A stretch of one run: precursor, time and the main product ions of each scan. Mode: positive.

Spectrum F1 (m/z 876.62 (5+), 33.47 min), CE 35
mz & intensity \\
1073.62 & 9999 \\
970.91 & 3715 \\
900.27 & 2863 \\
1160.47 & 2636 \\
1052.24 & 2109 \\
581.47 & 2104 \\
899.57 & 2021 \\
580.75 & 2019 \\
703.43 & 1953 \\
905.65 & 1911 \\

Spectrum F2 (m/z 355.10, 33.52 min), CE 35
mz & intensity \\
162.92 & 9999 \\
144.96 & 350 \\

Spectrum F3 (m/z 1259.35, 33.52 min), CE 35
mz & intensity \\
1026.80 & 9999 \\
1170.73 & 5576 \\
1115.19 & 5156 \\
1226.60 & 5112 \\
1065.93 & 4043 \\
1092.10 & 3901 \\
1154.67 & 2253 \\
780.19 & 2251 \\
1067.15 & 1559 \\

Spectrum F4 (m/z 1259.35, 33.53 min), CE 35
mz & intensity \\
1245.42 & 9999 \\
1142.13 & 5292 \\
1073.35 & 4477 \\
964.83 & 3664 \\
682.64 & 2361 \\
501.29 & 2165 \\
1078.08 & 1769 \\

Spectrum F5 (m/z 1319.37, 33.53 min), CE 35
mz & intensity \\
1157.10 & 9999 \\
1300.63 & 3086 \\
967.22 & 2254 \\
1186.30 & 1926 \\

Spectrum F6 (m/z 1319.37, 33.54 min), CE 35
mz & intensity \\
1276.71 & 9999 \\
701.36 & 9247 \\
1214.14 & 3755 \\
1169.04 & 2431 \\
830.48 & 2157 \\

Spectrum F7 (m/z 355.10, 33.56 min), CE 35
mz & intensity \\
162.90 & 9999 \\
192.99 & 545 \\
144.91 & 370 \\

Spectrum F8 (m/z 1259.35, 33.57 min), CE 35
mz & intensity \\
1240.76 & 9999 \\
827.08 & 8442 \\
935.32 & 6469 \\
865.28 & 2651 \\
1222.56 & 2593 \\
1038.13 & 2468 \\

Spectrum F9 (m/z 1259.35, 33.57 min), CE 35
mz & intensity \\
1117.30 & 9999 \\
863.65 & 9667 \\
487.14 & 7763 \\
610.74 & 4960 \\
848.40 & 2827 \\
648.65 & 2534 \\
1113.67 & 2274 \\
1242.93 & 2109 \\

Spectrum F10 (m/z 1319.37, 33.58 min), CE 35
mz & intensity \\
1264.65 & 9999 \\
1066.27 & 8163 \\
1301.88 & 7006 \\
546.04 & 6616 \\
1282.37 & 3698 \\
1237.94 & 2539 \\
1108.47 & 2445 \\

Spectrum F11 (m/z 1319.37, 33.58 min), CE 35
mz & intensity \\
969.64 & 9999 \\
530.62 & 6249 \\
1255.00 & 4846 \\
1297.75 & 4440 \\
1175.93 & 3637 \\
1301.95 & 3252 \\
563.38 & 1334 \\
548.06 & 961 \\

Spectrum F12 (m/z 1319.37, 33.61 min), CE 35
mz & intensity \\
1252.71 & 9999 \\
829.39 & 8890 \\
1246.74 & 7345 \\
1264.59 & 6477 \\
501.36 & 6131 \\
1156.21 & 5422 \\

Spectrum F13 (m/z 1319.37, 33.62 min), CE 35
mz & intensity \\
1301.61 & 9999 \\
771.16 & 9770 \\
1185.75 & 4548 \\
507.26 & 4440 \\
1101.25 & 2339 \\

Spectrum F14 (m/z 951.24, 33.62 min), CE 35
mz & intensity \\
938.64 & 9999 \\
932.85 & 8749 \\
869.33 & 6137 \\
935.23 & 6098 \\
850.48 & 5908 \\
817.36 & 4765 \\
772.90 & 4755 \\
698.40 & 4670 \\
720.14 & 4411 \\
927.40 & 4016 \\

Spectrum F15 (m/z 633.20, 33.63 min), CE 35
mz & intensity \\
470.99 & 9999 \\
308.95 & 5004 \\
291.01 & 1494 \\
566.28 & 872 \\
453.02 & 584 \\
615.25 & 566 \\
614.37 & 381 \\
574.25 & 327 \\
604.54 & 321 \\

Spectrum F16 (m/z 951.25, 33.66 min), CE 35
mz & intensity \\
932.36 & 9999 \\
934.05 & 8139 \\
712.59 & 7519 \\
919.64 & 6196 \\
933.44 & 6059 \\
720.12 & 5590 \\
924.20 & 4384 \\
627.29 & 3093 \\
914.90 & 2981 \\
912.89 & 2849 \\

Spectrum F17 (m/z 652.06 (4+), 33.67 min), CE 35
mz & intensity \\
643.35 & 9999 \\
619.57 & 5585 \\
745.61 & 5263 \\
587.27 & 4152 \\
624.20 & 3918 \\
782.48 & 3640 \\
640.33 & 3210 \\
639.04 & 3122 \\
776.44 & 3059 \\
924.39 & 2946 \\

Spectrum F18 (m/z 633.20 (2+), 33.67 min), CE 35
mz & intensity \\
471.02 & 9999 \\
308.96 & 4799 \\
291.02 & 1780 \\
615.46 & 1178 \\
701.10 & 863 \\
566.18 & 778 \\
826.59 & 702 \\
452.97 & 665 \\
560.27 & 494 \\
664.35 & 395 \\

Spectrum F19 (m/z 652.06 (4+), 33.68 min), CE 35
mz & intensity \\
643.28 & 9999 \\
587.26 & 5639 \\
745.72 & 4606 \\
619.57 & 4401 \\
641.31 & 3996 \\
725.68 & 3862 \\
624.13 & 3137 \\
471.89 & 3064 \\
782.31 & 3054 \\
924.45 & 2788 \\

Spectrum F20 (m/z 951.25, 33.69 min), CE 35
mz & intensity \\
660.33 & 9999 \\
931.87 & 9413 \\
939.58 & 9193 \\
789.65 & 5092 \\
624.05 & 4951 \\
819.86 & 3991 \\
790.36 & 3730 \\
308.18 & 3515 \\
816.22 & 3249 \\
742.13 & 3239 \\

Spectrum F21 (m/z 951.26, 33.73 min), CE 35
mz & intensity \\
627.18 & 9999 \\
345.14 & 7563 \\
925.05 & 7436 \\
464.94 & 6274 \\
933.02 & 5580 \\
924.02 & 4470 \\
446.90 & 4333 \\
780.26 & 4221 \\
789.10 & 3332 \\
827.53 & 2954 \\

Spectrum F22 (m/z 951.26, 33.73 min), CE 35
mz & intensity \\
934.24 & 9999 \\
594.31 & 6879 \\
905.34 & 5580 \\
319.11 & 5229 \\
885.51 & 4470 \\
943.04 & 3825 \\
381.10 & 3603 \\
277.39 & 3322 \\
870.03 & 3264 \\
878.28 & 3198 \\

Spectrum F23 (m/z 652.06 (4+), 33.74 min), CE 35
mz & intensity \\
643.51 & 9999 \\
782.45 & 6137 \\
619.70 & 4565 \\
624.17 & 4145 \\
641.41 & 3999 \\
745.78 & 3859 \\
776.37 & 3693 \\
691.23 & 3127 \\
639.06 & 2824 \\
471.91 & 2624 \\

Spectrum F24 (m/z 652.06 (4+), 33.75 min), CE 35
mz & intensity \\
643.35 & 9999 \\
782.43 & 7089 \\
619.64 & 6147 \\
624.19 & 5190 \\
776.32 & 4621 \\
641.32 & 4433 \\
725.65 & 4231 \\
640.50 & 3903 \\
587.28 & 3586 \\
638.88 & 3017 \\

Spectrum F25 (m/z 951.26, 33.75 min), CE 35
mz & intensity \\
772.25 & 9999 \\
927.70 & 9403 \\
935.47 & 7275 \\
895.05 & 5805 \\
791.00 & 5644 \\
825.61 & 5385 \\
721.18 & 5151 \\
319.16 & 4829 \\
609.00 & 4499 \\
805.41 & 4365 \\

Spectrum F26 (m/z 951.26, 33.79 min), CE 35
mz & intensity \\
319.13 & 9999 \\
788.90 & 8158 \\
465.02 & 7314 \\
345.24 & 6962 \\
819.16 & 6035 \\
471.29 & 5468 \\
860.87 & 5405 \\
857.63 & 4860 \\
446.96 & 4560 \\
608.37 & 3549 \\

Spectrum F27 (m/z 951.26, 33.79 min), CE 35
mz & intensity \\
319.20 & 9999 \\
627.09 & 7841 \\
789.44 & 6352 \\
471.09 & 5644 \\
932.96 & 5454 \\
913.91 & 4143 \\
882.62 & 3840 \\
309.27 & 3820 \\
886.44 & 3410 \\
828.49 & 3117 \\

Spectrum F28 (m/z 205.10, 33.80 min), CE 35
mz & intensity \\
188.00 & 9999 \\

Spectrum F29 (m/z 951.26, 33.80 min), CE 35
mz & intensity \\
899.77 & 9999 \\
319.06 & 6645 \\
934.88 & 4799 \\
878.72 & 4768 \\
920.27 & 4372 \\
836.65 & 3803 \\
309.10 & 3693 \\
467.31 & 3403 \\
465.07 & 3374 \\
660.34 & 3330 \\

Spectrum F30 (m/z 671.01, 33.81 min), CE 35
mz & intensity \\
621.76 & 9999 \\
247.14 & 2025 \\
588.77 & 1279 \\
623.00 & 678 \\
652.38 & 654 \\
657.23 & 460 \\
624.14 & 439 \\
654.98 & 421 \\
555.19 & 335 \\
635.55 & 331 \\

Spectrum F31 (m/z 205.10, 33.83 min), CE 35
mz & intensity \\
187.96 & 9999 \\

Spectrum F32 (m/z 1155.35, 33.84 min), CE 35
mz & intensity \\
1022.25 & 9999 \\
1136.52 & 6313 \\
830.24 & 4272 \\
840.38 & 3481 \\
933.29 & 3354 \\
841.60 & 3069 \\
992.28 & 3020 \\
1137.74 & 2966 \\
787.50 & 2780 \\
1066.26 & 2754 \\

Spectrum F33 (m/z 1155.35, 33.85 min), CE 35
mz & intensity \\
855.42 & 9999 \\
1023.28 & 8827 \\
1105.88 & 7548 \\
1005.18 & 6899 \\
673.38 & 6738 \\
686.51 & 5805 \\
1040.56 & 4877 \\
1022.47 & 4782 \\
951.14 & 4724 \\
728.07 & 4494 \\

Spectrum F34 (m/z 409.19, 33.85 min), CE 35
mz & intensity \\
204.99 & 9999 \\
187.99 & 3242 \\
228.01 & 1927 \\
392.25 & 1056 \\
391.17 & 814 \\
243.96 & 490 \\
296.06 & 399 \\

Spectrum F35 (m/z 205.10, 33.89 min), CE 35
mz & intensity \\
187.98 & 9999 \\

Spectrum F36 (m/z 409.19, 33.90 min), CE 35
mz & intensity \\
204.98 & 9999 \\
187.99 & 3579 \\
228.10 & 474 \\

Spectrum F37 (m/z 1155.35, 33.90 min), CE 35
mz & intensity \\
1022.32 & 9999 \\
1134.92 & 6430 \\
1089.18 & 5864 \\
952.37 & 4826 \\
1119.56 & 4716 \\
858.63 & 4550 \\
823.24 & 4216 \\
1091.49 & 4209 \\
940.19 & 3938 \\
1016.70 & 3928 \\

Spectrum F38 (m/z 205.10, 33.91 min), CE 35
mz & intensity \\
189.00 & 9999 \\
188.18 & 537 \\

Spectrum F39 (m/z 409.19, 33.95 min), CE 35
mz & intensity \\
204.99 & 9999 \\
188.08 & 3327 \\
145.86 & 347 \\

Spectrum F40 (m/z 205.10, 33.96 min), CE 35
mz & intensity \\
188.93 & 9999 \\

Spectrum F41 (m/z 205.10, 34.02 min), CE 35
mz & intensity \\
188.95 & 9999 \\
188.23 & 673 \\

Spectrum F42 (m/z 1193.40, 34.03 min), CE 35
mz & intensity \\
633.01 & 9999 \\
471.03 & 6103 \\
1167.46 & 1437 \\
837.18 & 799 \\
1171.51 & 798 \\
880.36 & 587 \\
1175.73 & 514 \\
1029.89 & 419 \\
663.27 & 403 \\
662.58 & 331 \\

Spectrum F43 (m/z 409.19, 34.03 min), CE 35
mz & intensity \\
205.00 & 9999 \\
206.03 & 6220 \\
207.03 & 4072 \\
188.00 & 3999 \\
189.04 & 1792 \\
189.96 & 1156 \\
145.89 & 424 \\
393.18 & 377 \\
146.98 & 356 \\

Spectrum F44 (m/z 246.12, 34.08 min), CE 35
mz & intensity \\
228.11 & 9999 \\
200.12 & 5766 \\
236.99 & 3466 \\
222.70 & 2700 \\
237.76 & 2336 \\
155.94 & 1699 \\
202.12 & 1323 \\
218.18 & 1319 \\
229.17 & 1166 \\
186.05 & 1135 \\

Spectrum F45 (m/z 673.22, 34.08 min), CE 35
mz & intensity \\
655.19 & 9999 \\
469.12 & 6635 \\
626.94 & 4675 \\
659.88 & 4443 \\
654.40 & 3982 \\
593.13 & 3369 \\
648.30 & 3340 \\
570.89 & 3147 \\
673.29 & 3130 \\
600.69 & 3125 \\

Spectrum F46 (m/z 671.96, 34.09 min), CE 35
mz & intensity \\
467.12 & 9999 \\
653.12 & 5551 \\
654.29 & 4665 \\
255.06 & 3830 \\
431.15 & 3418 \\
448.81 & 1958 \\
205.06 & 1876 \\
413.19 & 1776 \\
468.06 & 1492 \\
466.34 & 1344 \\

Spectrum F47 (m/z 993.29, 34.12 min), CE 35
mz & intensity \\
948.57 & 9999 \\
974.55 & 6938 \\
949.69 & 6308 \\
975.41 & 5595 \\
918.43 & 1109 \\
959.79 & 1080 \\
896.50 & 1063 \\
794.58 & 937 \\
849.59 & 925 \\
567.36 & 904 \\

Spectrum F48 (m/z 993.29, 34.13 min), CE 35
mz & intensity \\
949.58 & 9999 \\
975.87 & 8886 \\
950.70 & 1853 \\
957.54 & 1362 \\
852.56 & 1305 \\
445.41 & 1283 \\
794.89 & 1283 \\
723.62 & 1228 \\
948.72 & 1120 \\
976.76 & 1094 \\

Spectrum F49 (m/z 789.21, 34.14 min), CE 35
mz & intensity \\
465.02 & 9999 \\
303.05 & 6889 \\
627.15 & 6352 \\
626.55 & 1195 \\
770.19 & 594 \\
682.18 & 548 \\
777.90 & 492 \\
608.37 & 399 \\
771.14 & 382 \\
348.10 & 368 \\

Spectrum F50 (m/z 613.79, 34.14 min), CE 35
mz & intensity \\
595.21 & 9999 \\
483.99 & 9218 \\
355.12 & 6908 \\
577.01 & 5678 \\
409.26 & 4357 \\
204.99 & 2827 \\
596.35 & 2722 \\
540.14 & 2263 \\
187.91 & 2066 \\
408.22 & 1438 \\

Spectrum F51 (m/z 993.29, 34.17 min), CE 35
mz & intensity \\
949.51 & 9999 \\
948.44 & 9979 \\
974.41 & 3369 \\
975.39 & 3361 \\
895.54 & 2507 \\
794.55 & 1795 \\
985.25 & 1583 \\
930.49 & 1356 \\
940.07 & 1318 \\
903.42 & 1251 \\

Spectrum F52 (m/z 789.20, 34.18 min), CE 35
mz & intensity \\
465.12 & 9999 \\
303.01 & 7382 \\
626.94 & 6933 \\
770.20 & 514 \\
345.18 & 338 \\
609.04 & 305 \\

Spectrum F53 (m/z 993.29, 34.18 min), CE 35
mz & intensity \\
949.54 & 9999 \\
976.39 & 6323 \\
975.56 & 5956 \\
892.90 & 2544 \\
911.88 & 2424 \\
950.75 & 2367 \\
806.58 & 2319 \\
904.57 & 2293 \\
977.48 & 2258 \\
788.97 & 1885 \\

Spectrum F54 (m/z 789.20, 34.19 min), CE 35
mz & intensity \\
466.09 & 9999 \\
465.00 & 5400 \\
303.03 & 4899 \\
628.31 & 4445 \\
772.08 & 4333 \\
737.74 & 4209 \\
304.32 & 3967 \\
745.81 & 3715 \\
651.52 & 3401 \\
728.81 & 3130 \\

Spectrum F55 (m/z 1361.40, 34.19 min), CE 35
mz & intensity \\
735.21 & 9999 \\
611.25 & 8754 \\
596.85 & 5834 \\
736.46 & 5537 \\
1036.16 & 5424 \\
895.98 & 5356 \\
835.54 & 4780 \\
1227.77 & 4619 \\
1271.79 & 4565 \\
1342.28 & 4201 \\

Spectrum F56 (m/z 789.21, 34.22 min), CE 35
mz & intensity \\
465.04 & 9999 \\
303.13 & 8012 \\
626.93 & 6865 \\
770.12 & 538 \\
447.09 & 533 \\
771.02 & 465 \\

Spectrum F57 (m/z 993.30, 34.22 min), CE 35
mz & intensity \\
948.53 & 9999 \\
949.64 & 7026 \\
974.91 & 4919 \\
528.15 & 4223 \\
960.37 & 4028 \\
929.28 & 2715 \\
975.63 & 2256 \\
877.74 & 2221 \\
901.00 & 2095 \\
408.05 & 2066 \\

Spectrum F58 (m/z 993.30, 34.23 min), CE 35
mz & intensity \\
975.40 & 9999 \\
858.26 & 5966 \\
942.71 & 5288 \\
976.66 & 5258 \\
949.41 & 4743 \\
580.31 & 4267 \\
796.14 & 3576 \\
856.86 & 2844 \\
950.02 & 2505 \\
784.38 & 2483 \\

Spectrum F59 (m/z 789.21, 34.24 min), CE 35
mz & intensity \\
729.08 & 9999 \\
465.17 & 9433 \\
770.94 & 8944 \\
742.90 & 6796 \\
303.08 & 6000 \\
627.20 & 5727 \\
627.95 & 5512 \\
615.37 & 4716 \\
700.41 & 4279 \\
772.31 & 3886 \\

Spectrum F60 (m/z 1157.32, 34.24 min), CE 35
mz & intensity \\
1138.85 & 9999 \\
1121.85 & 9359 \\
1095.82 & 5634 \\
1000.60 & 5356 \\
854.76 & 4072 \\
452.50 & 3962 \\
865.51 & 3606 \\
490.28 & 3584 \\
1033.81 & 3410 \\
401.98 & 3313 \\

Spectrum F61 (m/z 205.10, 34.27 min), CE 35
mz & intensity \\
187.98 & 9999 \\

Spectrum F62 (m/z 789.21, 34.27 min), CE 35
mz & intensity \\
628.06 & 9999 \\
466.07 & 5346 \\
465.33 & 5312 \\
303.17 & 2961 \\
304.07 & 2575 \\
775.32 & 2035 \\
773.58 & 1608 \\
763.96 & 1446 \\
658.48 & 1395 \\
572.31 & 1246 \\

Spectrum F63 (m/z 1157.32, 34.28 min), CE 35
mz & intensity \\
1139.31 & 9999 \\
1107.85 & 5229 \\
487.59 & 4899 \\
1002.38 & 3574 \\
892.48 & 3149 \\
1038.46 & 3012 \\
914.00 & 2861 \\
765.55 & 2173 \\
773.47 & 1966 \\
439.23 & 1620 \\

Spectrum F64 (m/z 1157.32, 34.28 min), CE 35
mz & intensity \\
1095.56 & 9999 \\
1062.44 & 9848 \\
1084.26 & 6772 \\
995.43 & 5141 \\
622.44 & 4831 \\
1116.52 & 3791 \\
776.53 & 3073 \\
1039.85 & 2600 \\
911.56 & 2286 \\
949.21 & 2021 \\

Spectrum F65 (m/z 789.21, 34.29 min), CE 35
mz & intensity \\
628.98 & 9999 \\
710.84 & 6078 \\
726.16 & 4001 \\
303.14 & 3674 \\
305.17 & 3152 \\
773.47 & 2617 \\
779.87 & 2422 \\
509.37 & 2231 \\
610.54 & 2152 \\
681.75 & 2082 \\

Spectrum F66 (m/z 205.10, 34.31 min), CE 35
mz & intensity \\
187.98 & 9999 \\

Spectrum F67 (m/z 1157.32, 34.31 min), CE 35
mz & intensity \\
1124.58 & 9999 \\
1095.95 & 5351 \\
670.95 & 5248 \\
554.53 & 3596 \\
758.38 & 3586 \\
980.52 & 3274 \\
700.52 & 3032 \\
649.41 & 2737 \\
625.14 & 1855 \\
556.59 & 1538 \\

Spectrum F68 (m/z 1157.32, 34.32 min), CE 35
mz & intensity \\
1139.51 & 9999 \\
1085.04 & 8554 \\
907.41 & 7665 \\
497.48 & 5805 \\
996.09 & 5395 \\
1095.71 & 5000 \\
1141.32 & 4577 \\
1092.60 & 4257 \\
922.70 & 3886 \\
865.22 & 3884 \\

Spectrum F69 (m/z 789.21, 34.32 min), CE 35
mz & intensity \\
629.29 & 9999 \\
772.41 & 8222 \\
659.31 & 4843 \\
779.89 & 4323 \\
661.34 & 3076 \\
465.12 & 3037 \\
756.42 & 3022 \\
628.32 & 2741 \\
626.57 & 2030 \\
775.23 & 2030 \\

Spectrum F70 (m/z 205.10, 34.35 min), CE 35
mz & intensity \\
187.97 & 9999 \\

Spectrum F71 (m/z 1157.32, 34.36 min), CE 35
mz & intensity \\
1066.55 & 9999 \\
996.41 & 5805 \\
1095.61 & 4738 \\
1091.68 & 4260 \\
1049.52 & 2671 \\
1012.44 & 2531 \\
853.15 & 2093 \\
835.72 & 1971 \\
745.24 & 1860 \\
1098.93 & 1826 \\

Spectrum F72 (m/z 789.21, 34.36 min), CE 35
mz & intensity \\
772.75 & 9999 \\
303.20 & 9843 \\
628.66 & 8476 \\
763.16 & 6576 \\
466.33 & 6284 \\
305.25 & 4052 \\
744.05 & 3178 \\
770.11 & 3149 \\
726.59 & 2968 \\
711.72 & 2871 \\

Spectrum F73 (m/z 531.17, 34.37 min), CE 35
mz & intensity \\
207.01 & 9999 \\
369.01 & 4511 \\
351.10 & 2531 \\
174.95 & 1489 \\

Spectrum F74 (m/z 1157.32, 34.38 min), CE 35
mz & intensity \\
1094.47 & 9999 \\
1141.56 & 4628 \\
1118.79 & 4260 \\
732.26 & 3730 \\
770.81 & 3313 \\
911.47 & 2644 \\
1097.92 & 2517 \\
914.54 & 1852 \\
1140.28 & 1202 \\
1124.81 & 1183 \\

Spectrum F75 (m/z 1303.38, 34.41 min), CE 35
mz & intensity \\
1248.80 & 9999 \\
1230.29 & 7333 \\
1023.72 & 6396 \\
1284.18 & 6186 \\
908.42 & 5410 \\
1062.71 & 4084 \\
1228.40 & 3125 \\
1176.35 & 2842 \\
801.19 & 2348 \\
1284.89 & 2280 \\

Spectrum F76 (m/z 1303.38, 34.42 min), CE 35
mz & intensity \\
1288.67 & 9999 \\
1267.60 & 7592 \\
947.51 & 6220 \\
652.34 & 3852 \\
986.28 & 3393 \\
1263.19 & 3242 \\
1213.65 & 3156 \\
834.69 & 2639 \\
1087.20 & 2622 \\
1129.21 & 2494 \\

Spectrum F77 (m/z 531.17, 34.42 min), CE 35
mz & intensity \\
206.98 & 9999 \\
369.01 & 4685 \\
351.05 & 2497 \\
174.93 & 1285 \\
225.05 & 335 \\

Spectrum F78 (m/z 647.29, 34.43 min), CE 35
mz & intensity \\
500.14 & 9999 \\
534.23 & 963 \\
401.07 & 918 \\
629.27 & 904 \\
471.94 & 524 \\
628.59 & 369 \\

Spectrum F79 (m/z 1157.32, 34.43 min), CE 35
mz & intensity \\
701.19 & 9999 \\
843.91 & 8422 \\
1055.72 & 7904 \\
1084.06 & 7099 \\
1115.59 & 5444 \\
1013.63 & 4711 \\
735.38 & 4043 \\
1108.95 & 4038 \\
877.63 & 3635 \\
1063.30 & 3359 \\

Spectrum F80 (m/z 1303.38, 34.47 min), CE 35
mz & intensity \\
1284.50 & 9999 \\
1207.32 & 8476 \\
1140.00 & 6757 \\
1285.49 & 5253 \\
1232.61 & 3444 \\
1243.15 & 2624 \\
1266.54 & 2402 \\
571.53 & 2378 \\
721.82 & 2285 \\
560.13 & 1855 \\

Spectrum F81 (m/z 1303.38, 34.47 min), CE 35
mz & intensity \\
1286.47 & 9999 \\
841.46 & 3896 \\
1222.75 & 3833 \\
865.90 & 3203 \\
933.94 & 2927 \\
1267.70 & 2330 \\
972.16 & 2225 \\
800.63 & 1583 \\
747.37 & 1182 \\
936.22 & 542 \\

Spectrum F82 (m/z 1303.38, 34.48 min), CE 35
mz & intensity \\
1286.84 & 9999 \\
1214.80 & 6498 \\
1250.58 & 4682 \\
1104.29 & 1863 \\
722.39 & 1535 \\
1142.65 & 1221 \\
756.29 & 860 \\
974.92 & 834 \\
404.19 & 503 \\

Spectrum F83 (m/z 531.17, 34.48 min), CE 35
mz & intensity \\
206.97 & 9999 \\
369.09 & 5405 \\
351.01 & 2549 \\
175.02 & 1727 \\

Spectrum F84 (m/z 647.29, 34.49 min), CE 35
mz & intensity \\
500.13 & 9999 \\
629.30 & 1051 \\
534.26 & 891 \\
401.14 & 845 \\
471.92 & 537 \\
628.62 & 441 \\

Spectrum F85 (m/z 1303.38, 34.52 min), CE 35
mz & intensity \\
1266.29 & 9999 \\
1247.02 & 9418 \\
1086.66 & 6376 \\
805.34 & 4357 \\
716.82 & 4216 \\
705.52 & 3410 \\
1183.65 & 3269 \\
1264.98 & 2783 \\
981.62 & 2418 \\
1257.37 & 2223 \\

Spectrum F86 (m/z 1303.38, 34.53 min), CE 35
mz & intensity \\
1174.33 & 9999 \\
1285.71 & 9189 \\
979.10 & 8871 \\
652.58 & 7675 \\
773.33 & 5454 \\
1141.51 & 3952 \\
530.78 & 3723 \\
1205.03 & 3584 \\
1172.06 & 2807 \\
989.34 & 2507 \\

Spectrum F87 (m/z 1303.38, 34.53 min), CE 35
mz & intensity \\
1173.42 & 9999 \\
1278.14 & 8900 \\
992.05 & 8398 \\
1224.46 & 6679 \\
655.98 & 6332 \\
1125.04 & 6064 \\
660.32 & 5497 \\
1229.89 & 5297 \\
1223.83 & 3952 \\
1196.41 & 3679 \\

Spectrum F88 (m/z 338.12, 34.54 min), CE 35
mz & intensity \\
175.94 & 9999 \\
320.04 & 814 \\
260.11 & 493 \\
178.07 & 392 \\
160.89 & 344 \\

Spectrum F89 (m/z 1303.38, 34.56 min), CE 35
mz & intensity \\
1214.60 & 9999 \\
1205.68 & 8876 \\
1251.42 & 8051 \\
1280.43 & 7983 \\
716.56 & 4392 \\
1114.26 & 4336 \\
1167.87 & 3867 \\
1044.51 & 3657 \\
738.50 & 3105 \\
1034.62 & 2822 \\

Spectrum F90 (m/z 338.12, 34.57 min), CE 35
mz & intensity \\
175.95 & 9999 \\
320.11 & 877 \\
160.95 & 404 \\
178.08 & 385 \\
260.11 & 383 \\
328.75 & 349 \\
301.95 & 313 \\

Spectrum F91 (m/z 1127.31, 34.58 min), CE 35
mz & intensity \\
1072.56 & 9999 \\
1108.52 & 7148 \\
1090.53 & 6044 \\
1054.49 & 2110 \\
1073.57 & 1455 \\
1036.60 & 1071 \\
1109.54 & 935 \\
1091.47 & 788 \\
1071.94 & 776 \\
1055.58 & 469 \\

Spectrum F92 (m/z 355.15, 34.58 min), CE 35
mz & intensity \\
337.12 & 9999 \\
346.45 & 3674 \\
345.67 & 2466 \\
338.23 & 2457 \\
192.90 & 2441 \\
201.10 & 2015 \\
162.93 & 1865 \\
312.96 & 1621 \\
177.01 & 1511 \\
311.17 & 1499 \\

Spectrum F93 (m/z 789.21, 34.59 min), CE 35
mz & intensity \\
464.98 & 9999 \\
303.09 & 8139 \\
770.30 & 7582 \\
626.98 & 7397 \\
771.15 & 3972 \\
699.16 & 2203 \\
776.13 & 1847 \\
694.21 & 1839 \\
640.14 & 1734 \\
729.63 & 1637 \\

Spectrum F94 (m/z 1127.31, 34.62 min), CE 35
mz & intensity \\
1072.48 & 9999 \\
1108.48 & 6845 \\
1090.49 & 6572 \\
1054.42 & 2416 \\
1073.59 & 1209 \\
1036.48 & 847 \\
1109.52 & 825 \\
1091.48 & 749 \\
1018.59 & 322 \\
1000.44 & 311 \\

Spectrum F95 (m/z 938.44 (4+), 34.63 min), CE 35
mz & intensity \\
1073.40 & 9999 \\
915.21 & 4963 \\
1158.52 & 4387 \\
894.42 & 2993 \\
890.06 & 2773 \\
1192.20 & 2311 \\
864.61 & 2306 \\
910.69 & 1711 \\
1030.23 & 1192 \\
869.18 & 1118 \\

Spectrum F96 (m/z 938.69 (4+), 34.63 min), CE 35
mz & intensity \\
1073.61 & 9999 \\
915.33 & 6288 \\
1158.73 & 4819 \\
894.67 & 3535 \\
910.75 & 2854 \\
889.98 & 2776 \\
864.75 & 2741 \\
1186.25 & 1559 \\
919.75 & 1462 \\
1073.00 & 1456 \\

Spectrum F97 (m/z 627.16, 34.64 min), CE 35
mz & intensity \\
465.03 & 9999 \\
303.07 & 2649 \\
609.20 & 470 \\

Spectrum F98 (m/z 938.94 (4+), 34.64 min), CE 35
mz & intensity \\
1073.85 & 9999 \\
915.37 & 6679 \\
894.60 & 5527 \\
1158.60 & 4582 \\
1073.18 & 4128 \\
864.79 & 3398 \\
890.15 & 3340 \\
910.71 & 3049 \\
1192.18 & 2147 \\
1159.30 & 1792 \\

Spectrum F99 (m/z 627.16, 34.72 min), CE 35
mz & intensity \\
465.05 & 9999 \\
303.05 & 2453 \\

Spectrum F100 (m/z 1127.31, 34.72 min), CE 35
mz & intensity \\
1072.54 & 9999 \\
1108.57 & 7128 \\
1090.49 & 4587 \\
1073.57 & 2597 \\
1054.52 & 2170 \\
1109.55 & 1472 \\
1091.51 & 1157 \\
1036.59 & 987 \\
1053.85 & 528 \\
1018.56 & 458 \\

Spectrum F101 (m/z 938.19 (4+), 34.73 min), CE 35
mz & intensity \\
1073.37 & 9999 \\
915.28 & 9413 \\
894.52 & 7582 \\
1158.56 & 5688 \\
889.96 & 5541 \\
1074.02 & 4204 \\
864.94 & 3984 \\
910.78 & 3484 \\
1192.07 & 2018 \\
869.17 & 1933 \\

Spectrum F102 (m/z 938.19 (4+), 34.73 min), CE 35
mz & intensity \\
1073.40 & 9999 \\
1158.53 & 4194 \\
915.16 & 4157 \\
894.45 & 3261 \\
864.66 & 2776 \\
889.89 & 2759 \\
910.61 & 2237 \\
1192.15 & 2019 \\
1030.46 & 1352 \\
919.72 & 1135 \\

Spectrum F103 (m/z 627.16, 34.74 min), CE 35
mz & intensity \\
465.99 & 9999 \\
609.63 & 5082 \\
464.96 & 3696 \\
304.13 & 2003 \\
600.65 & 1850 \\
303.08 & 1483 \\
591.76 & 867 \\
546.32 & 516 \\
345.15 & 312 \\

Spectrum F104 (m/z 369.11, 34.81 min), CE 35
mz & intensity \\
206.97 & 9999 \\
129.98 & 357 \\

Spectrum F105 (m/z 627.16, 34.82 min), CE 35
mz & intensity \\
465.06 & 9999 \\
303.06 & 2583 \\

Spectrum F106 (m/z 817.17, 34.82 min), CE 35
mz & intensity \\
669.07 & 9999 \\
751.92 & 6972 \\
592.24 & 4550 \\
687.36 & 4138 \\
584.99 & 4013 \\
636.38 & 3994 \\
652.53 & 3752 \\
771.99 & 3689 \\
670.42 & 3650 \\
612.89 & 3415 \\

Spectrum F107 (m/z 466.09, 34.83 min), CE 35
mz & intensity \\
304.14 & 9999 \\
303.15 & 8012 \\
390.12 & 4821 \\
389.03 & 1017 \\
448.34 & 1017 \\
288.30 & 906 \\
430.17 & 515 \\
368.78 & 510 \\
412.12 & 395 \\
416.96 & 360 \\

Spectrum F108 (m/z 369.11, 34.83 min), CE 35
mz & intensity \\
208.05 & 9999 \\
206.97 & 6298 \\
352.24 & 564 \\
250.01 & 428 \\
175.03 & 307 \\

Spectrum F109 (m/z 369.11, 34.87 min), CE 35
mz & intensity \\
206.97 & 9999 \\
129.95 & 383 \\

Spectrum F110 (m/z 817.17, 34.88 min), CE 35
mz & intensity \\
687.13 & 9999 \\
592.46 & 5522 \\
798.27 & 3672 \\
782.16 & 3598 \\
602.43 & 3569 \\
520.83 & 3493 \\
515.22 & 3161 \\
615.59 & 3003 \\
799.10 & 2983 \\
739.36 & 2741 \\

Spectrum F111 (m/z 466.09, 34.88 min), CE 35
mz & intensity \\
303.99 & 9999 \\
303.03 & 6874 \\
390.08 & 3071 \\
447.98 & 1701 \\
389.19 & 1390 \\
407.17 & 843 \\
369.07 & 768 \\
420.60 & 701 \\
288.15 & 699 \\
438.22 & 682 \\

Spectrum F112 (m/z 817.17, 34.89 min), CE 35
mz & intensity \\
594.62 & 9999 \\
808.50 & 9945 \\
315.16 & 7426 \\
764.48 & 7284 \\
689.29 & 6684 \\
613.35 & 6435 \\
801.59 & 5356 \\
746.92 & 5346 \\
799.55 & 4814 \\
688.07 & 3618 \\

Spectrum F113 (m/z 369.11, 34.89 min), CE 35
mz & intensity \\
208.05 & 9999 \\
206.94 & 4948 \\
250.08 & 775 \\
352.06 & 412 \\
129.89 & 360 \\
249.09 & 316 \\
131.01 & 302 \\

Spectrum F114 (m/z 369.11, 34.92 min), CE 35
mz & intensity \\
206.96 & 9999 \\
129.99 & 341 \\

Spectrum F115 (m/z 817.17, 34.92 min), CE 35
mz & intensity \\
757.00 & 9999 \\
742.71 & 5995 \\
753.50 & 5258 \\
780.41 & 5107 \\
572.69 & 4702 \\
668.06 & 4477 \\
798.20 & 4392 \\
763.01 & 4160 \\
726.88 & 3835 \\
782.40 & 3767 \\

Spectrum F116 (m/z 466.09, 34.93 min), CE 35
mz & intensity \\
304.18 & 9999 \\
390.04 & 5493 \\
303.14 & 5327 \\
388.71 & 2773 \\
448.12 & 2636 \\
351.18 & 2431 \\
450.67 & 1742 \\
296.20 & 1626 \\
246.30 & 1566 \\
288.38 & 1242 \\

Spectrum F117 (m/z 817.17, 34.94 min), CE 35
mz & intensity \\
800.34 & 9999 \\
748.69 & 9584 \\
688.36 & 8896 \\
614.37 & 6088 \\
563.13 & 4843 \\
799.73 & 4641 \\
689.22 & 3859 \\
608.48 & 3740 \\
801.78 & 3391 \\
755.90 & 2959 \\

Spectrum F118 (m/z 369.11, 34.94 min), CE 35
mz & intensity \\
207.96 & 9999 \\
206.94 & 5659 \\
250.07 & 946 \\
249.06 & 389 \\
129.97 & 364 \\
352.08 & 328 \\

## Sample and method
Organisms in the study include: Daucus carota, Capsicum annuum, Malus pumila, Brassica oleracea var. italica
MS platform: LTQ-FT (Thermo Fisher Scientific)
Sample: isolate: KDRI2022_SE62_KP002; tissue: stalk and floret; organism: Brassica oleracea var. italica
Study: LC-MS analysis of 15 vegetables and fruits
